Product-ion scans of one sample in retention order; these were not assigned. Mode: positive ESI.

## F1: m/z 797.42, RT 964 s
main peaks, 10-100%: 797.18	795.62	787.66	781.47	780.28	778.96	772.62	761.18	757.29	753.25	750.85	736.19	733.25	722.88	710.08	701.13	692.23	648.04	636.16	633.11	621.49	612.47	604.93	601.11	573.72	568.21	513.91	502.18.

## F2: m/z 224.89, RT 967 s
main peaks, 10-100%: 224.83	207.94	206.90.

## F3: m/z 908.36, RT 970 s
main peaks, 10-100%: 907.98	888.81	886.72	880.18	860.38	856.36	850.01	843.38	832.41	806.90	777.74	773.72	763.57	746.43	742.39	714.77	711.39	698.22	658.06	608.01	605.71	585.14	521.71	518.38	468.92	453.83	304.20. other peaks, 0-10%: 577.16.

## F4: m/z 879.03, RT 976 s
main peaks, 10-100%: 879.10	872.07	861.81	859.81	847.16	846.11	816.83	765.49	763.03	756.36	753.20	746.98	744.88	682.77	658.06	551.86	527.46	461.89	440.98	438.53	374.82. other peaks, 0-10%: 855.02	843.05	837.13	819.63	536.15	406.96	397.58.

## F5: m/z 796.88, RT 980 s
main peaks, 10-100%: 787.18	779.03	778.16	776.85	766.50	759.97	759.02	751.52	750.22	743.36	717.22	696.16	682.10	681.12	649.84	634.01	608.87	581.58	570.24	522.56	460.77	433.78	408.79. other peaks, 0-10%: 752.90	729.11	700.06	541.21	269.59.

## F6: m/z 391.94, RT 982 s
main peaks, 10-100%: 278.65	260.43	166.69	148.88. other peaks, 0-10%: 391.89	382.03	375.99	340.93	330.73	328.40	310.65	279.74	277.56	259.60	258.73	256.55	250.93	180.57	167.66	165.98	162.91	149.87	112.50.

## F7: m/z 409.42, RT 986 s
main peaks, 10-100%: 409.16	407.76	400.83	395.55	394.90	394.07	393.17	392.17	390.71	380.24	377.63	362.79	361.99	351.64	272.86. other peaks, 0-10%: 387.08	381.22	378.58	376.55	366.00	333.87	330.52	310.50	287.65	277.76	244.83	223.61	165.48.

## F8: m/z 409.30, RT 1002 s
main peaks, 10-100%: 409.19	401.85	398.56	395.42	394.18	380.33	379.36	377.32	369.54	363.57	362.74	333.83. other peaks, 0-10%: 403.54	391.84	381.17	365.56	335.98	291.57.

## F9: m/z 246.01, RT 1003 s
main peaks, 10-100%: 245.99	245.00.

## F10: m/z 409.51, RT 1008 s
main peaks, 10-100%: 409.52	397.63	395.47	394.76	380.73	379.82	377.59	362.84. other peaks, 0-10%: 407.54	393.82	393.21	392.11	386.36	376.63	369.20	358.05	352.83	350.94	349.71	333.82	332.50	315.40	312.68	303.67	282.86	276.96	273.09	146.78.

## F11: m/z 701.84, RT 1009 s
main peaks, 10-100%: 701.85	684.03	657.62	600.75	499.69	409.41	377.61	333.71	324.86	324.26	279.80. other peaks, 0-10%: 682.89	665.86	642.07	634.64	598.16	556.24	554.49	528.93	522.63	465.60	398.92	365.47	353.08	288.80	276.37	218.90	216.82.

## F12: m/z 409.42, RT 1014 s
main peaks, 10-100%: 409.31	398.48	395.32	394.43	393.30	390.97	380.09	377.57	376.74	362.76. other peaks, 0-10%: 395.94	392.03	387.16	386.46	379.48	369.58	365.84	363.92	354.19	348.94	338.63	333.68	318.59	285.03	278.58	262.71	230.97	225.58.

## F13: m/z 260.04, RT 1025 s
main peaks, 10-100%: 260.04	259.07.

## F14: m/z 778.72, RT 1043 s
main peaks, 10-100%: 778.51	760.95	748.14	742.96	714.47	679.99	662.02	651.63	649.40	584.01	560.04	521.06	507.01	391.39	367.19	259.81. other peaks, 0-10%: 681.07	519.21	488.59	388.92	359.65.

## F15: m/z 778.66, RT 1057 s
main peaks, 10-100%: 767.28	765.07	761.98	760.78	760.13	741.73	732.03	729.55	721.24	652.20	567.85	557.09	518.30	483.93	461.74	400.58	298.22. other peaks, 0-10%: 657.84.

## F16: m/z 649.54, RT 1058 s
main peaks, 10-100%: 649.23	631.53	629.62	627.03	593.12	549.12	502.88	500.81. other peaks, 0-10%: 633.40	506.74.

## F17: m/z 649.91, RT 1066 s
main peaks, 10-100%: 637.33	632.14	618.38	566.95	560.69	554.93	551.24	548.52	531.75	502.90	500.05	377.64	334.10	243.81. other peaks, 0-10%: 589.85.

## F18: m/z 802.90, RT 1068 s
main peaks, 10-100%: 785.15	784.19	783.26	775.26	773.88	770.37	757.11	731.06	711.53	700.87	689.96	606.81	567.93	562.84	560.76	547.10	535.79	494.81	492.00	473.57	426.42	413.16	412.15	299.77. other peaks, 0-10%: 656.00	613.38	492.81.

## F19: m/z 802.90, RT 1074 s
main peaks, 10-100%: 803.28	785.51	784.41	767.11	756.37	735.96	725.41	712.74	711.02	702.36	683.20	662.65	645.90	643.26	622.40	610.44	608.13	574.00	529.85	472.66	442.74	404.12	387.29.

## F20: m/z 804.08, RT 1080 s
main peaks, 10-100%: 803.94	761.52	412.98. other peaks, 0-10%: 786.17	785.14	773.92	766.86	763.56	745.20	741.22	740.44	736.01	704.01	696.12	691.09	677.84	658.96	655.92	574.96	572.92	564.35	546.67	509.56	474.24	464.99	432.88	311.07	300.88.

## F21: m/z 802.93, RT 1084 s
main peaks, 10-100%: 803.23	784.17	770.81	756.09	718.06	712.76	711.54	687.14	671.52	658.96	656.37	640.27	592.48	575.12	537.62	472.91	417.94	410.90	363.01	354.85. other peaks, 0-10%: 379.73.

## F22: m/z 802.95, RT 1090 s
main peaks, 10-100%: 803.07	794.76	785.11	784.02	767.18	753.91	742.08	728.85	666.68	641.64	601.69	543.02	506.51	499.47. other peaks, 0-10%: 763.33	755.83	658.88	412.50.

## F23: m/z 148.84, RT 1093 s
main peaks, 10-100%: 148.69	134.38	116.51. other peaks, 0-10%: 129.79	120.86	115.30	104.72	101.75.

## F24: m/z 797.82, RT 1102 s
main peaks, 10-100%: 797.98	791.11	778.92	768.12	761.87	756.04	739.46	734.19	700.93	682.20	240.20.

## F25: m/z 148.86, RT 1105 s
main peaks, 10-100%: 148.77	134.48	116.57	115.93. other peaks, 0-10%: 130.85	129.82	120.33	114.72	104.79	102.55	101.60	92.81	84.74	72.83	57.11.

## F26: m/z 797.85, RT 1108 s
main peaks, 10-100%: 788.46	781.27	778.64	772.90	762.23	754.48	716.86	709.49	657.78	603.78	550.72	409.06.

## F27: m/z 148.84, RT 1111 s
main peaks, 10-100%: 148.79	134.32	116.51. other peaks, 0-10%: 130.88	117.65	115.36	113.75	102.84	101.93	86.72	84.57	72.81.

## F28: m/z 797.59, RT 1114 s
main peaks, 10-100%: 779.71	759.31	739.15	722.23	711.76	670.74	665.63	451.09. other peaks, 0-10%: 753.41	712.68.

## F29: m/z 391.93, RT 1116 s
main peaks, 10-100%: 278.63	260.40	166.69	148.88. other peaks, 0-10%: 391.81	346.69	279.66	277.36	259.35	258.27	246.98	180.47	167.58	165.82	162.88	149.92	112.52	111.74	108.93.

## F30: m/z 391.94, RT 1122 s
main peaks, 10-100%: 278.63	260.52	259.89	166.64	148.88. other peaks, 0-10%: 279.74	277.34	258.96	257.04	256.17	180.59	167.75	165.49	162.81	160.59	149.90	112.59	111.79.

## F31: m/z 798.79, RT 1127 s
main peaks, 10-100%: 783.50	781.14	776.71	766.57	753.95	752.70	739.34	672.70	640.57	454.02	343.72. other peaks, 0-10%: 732.64.

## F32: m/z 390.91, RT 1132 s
main peaks, 10-100%: 278.64	260.33	166.61	148.87. other peaks, 0-10%: 312.98	259.31	180.66	162.86	112.63.

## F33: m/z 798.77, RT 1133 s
main peaks, 10-100%: 781.08	767.58	762.97	759.07	728.97	716.91	715.85	693.33	687.31	681.77	649.31. other peaks, 0-10%: 745.23.

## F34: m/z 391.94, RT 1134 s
main peaks, 10-100%: 278.64	260.48	166.65	148.91. other peaks, 0-10%: 339.93	279.69	259.79	259.06	180.51	165.30	162.93	150.07	148.24	112.63.

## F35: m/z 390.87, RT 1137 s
main peaks, 10-100%: 278.62	260.37	166.68	148.88. other peaks, 0-10%: 277.57	259.62	180.60	165.84	162.76	121.11	112.47.

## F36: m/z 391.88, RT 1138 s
main peaks, 10-100%: 278.66	260.38	166.65	148.85. other peaks, 0-10%: 279.70	277.96	259.41	257.95	180.53	163.01	149.69	112.33	110.99.

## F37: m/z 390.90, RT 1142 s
main peaks, 10-100%: 278.59	260.37	166.67	148.89. other peaks, 0-10%: 259.55	180.67	165.82	162.89	112.59	111.80.

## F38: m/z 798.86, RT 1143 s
main peaks, 10-100%: 798.73	789.37	763.75	755.27	753.25	741.43	727.02	685.01	579.51	570.02	541.07	508.03	439.86. other peaks, 0-10%: 713.21	650.90	391.88.

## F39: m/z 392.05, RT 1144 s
main peaks, 10-100%: 278.63	260.53	166.64	148.89. other peaks, 0-10%: 335.03	298.87	279.64	277.76	261.37	259.84	258.71	257.65	255.42	247.22	180.61	167.69	165.62	162.94	149.95	112.37.

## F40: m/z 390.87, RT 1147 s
main peaks, 10-100%: 278.66	260.39	166.63	148.85. other peaks, 0-10%: 277.88	180.70	162.90	149.54	120.76	112.53.

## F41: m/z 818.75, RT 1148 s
main peaks, 10-100%: 818.56	801.72	791.03	771.98	755.03	712.16	690.54	672.58	663.57	637.99	623.83	562.71	545.31	504.94	499.96. other peaks, 0-10%: 788.02	759.78	730.33	419.70.

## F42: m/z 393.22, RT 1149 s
main peaks, 10-100%: 378.78	374.85	335.77	280.70	279.72	278.70	261.44	260.33	168.81	167.65	166.68	150.82	149.88	148.85. other peaks, 0-10%: 390.14	347.83	344.70	277.77	264.76	262.62	217.51	199.42	181.64	165.01	162.91	120.87	113.27	112.24.

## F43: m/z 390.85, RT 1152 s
main peaks, 10-100%: 278.62	260.36	166.64	148.86. other peaks, 0-10%: 259.16	180.51	162.94	149.86	112.52.

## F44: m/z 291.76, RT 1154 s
main peaks, 10-100%: 165.63	147.90	119.80. other peaks, 0-10%: 273.86	263.51	179.18	151.67	137.65	126.62	120.80	91.71.

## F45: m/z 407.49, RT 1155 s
main peaks, 10-100%: 401.57	390.72	389.92	385.84	353.47	281.47	278.60	277.79	220.78	174.81	165.27	148.81	116.10. other peaks, 0-10%: 407.53	397.40	349.58	276.84.

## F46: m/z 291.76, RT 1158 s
main peaks, 10-100%: 165.63	147.92	119.81. other peaks, 0-10%: 273.58	263.73	151.72	137.69	126.59	120.66	91.76.

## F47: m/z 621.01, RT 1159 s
main peaks, 10-100%: 602.91. other peaks, 0-10%: 621.01	619.08	617.85	616.13	613.41	612.35	611.42	608.87	602.20	591.96	590.86	549.06	532.68	507.20	492.00	487.79	476.75	476.00	472.85	471.15	442.49	365.72	347.82	204.42.

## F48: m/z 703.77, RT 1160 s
main peaks, 10-100%: 688.56	659.08	588.35	577.04	574.24	573.45	572.18	565.10	557.07	429.64. other peaks, 0-10%: 693.59	687.23	680.36	630.86	605.24	588.96	541.17	539.72	537.98	529.38	478.02	476.47	465.30	447.71	411.84	335.75	333.67	261.13.

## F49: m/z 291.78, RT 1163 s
main peaks, 10-100%: 165.65	147.87	119.82. other peaks, 0-10%: 263.76	151.71	137.71	126.66	91.84.

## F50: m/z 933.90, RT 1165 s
main peaks, 10-100%: 934.11	931.64	928.13	925.29	915.95	890.10	821.50	692.14	690.81	678.20	677.20	675.93	674.59	673.97	671.90	667.09	660.58	648.09	642.76	616.66. other peaks, 0-10%: 822.62	787.41	722.38	693.93	688.56	672.74	642.01	548.19.

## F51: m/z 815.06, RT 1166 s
main peaks, 10-100%: 798.18	796.45	795.81	791.37	782.32	738.08	715.77	703.40	702.78	685.52	684.39	682.07	676.55	673.58	669.72	657.86	647.22	618.96	611.76	587.34	573.55	570.79	554.73	541.17	529.41	463.71	335.81	313.65.

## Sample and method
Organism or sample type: Pseudomonas aeruginosa
Instrument: LCQ Advantage
Preparation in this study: Culture extracts fractionated into seven fractions (A-G), each run in triplicate; LC-MS/MS on an LCQ Advantage ion trap.
Strain: PA14
Treatment: taurolithocholic acid (TLCA)
Title: Biofilm inhibitor taurolithocholic acid alters colony morphology, specialized metabolism, and virulence of Pseudomonas aeruginosa
Repository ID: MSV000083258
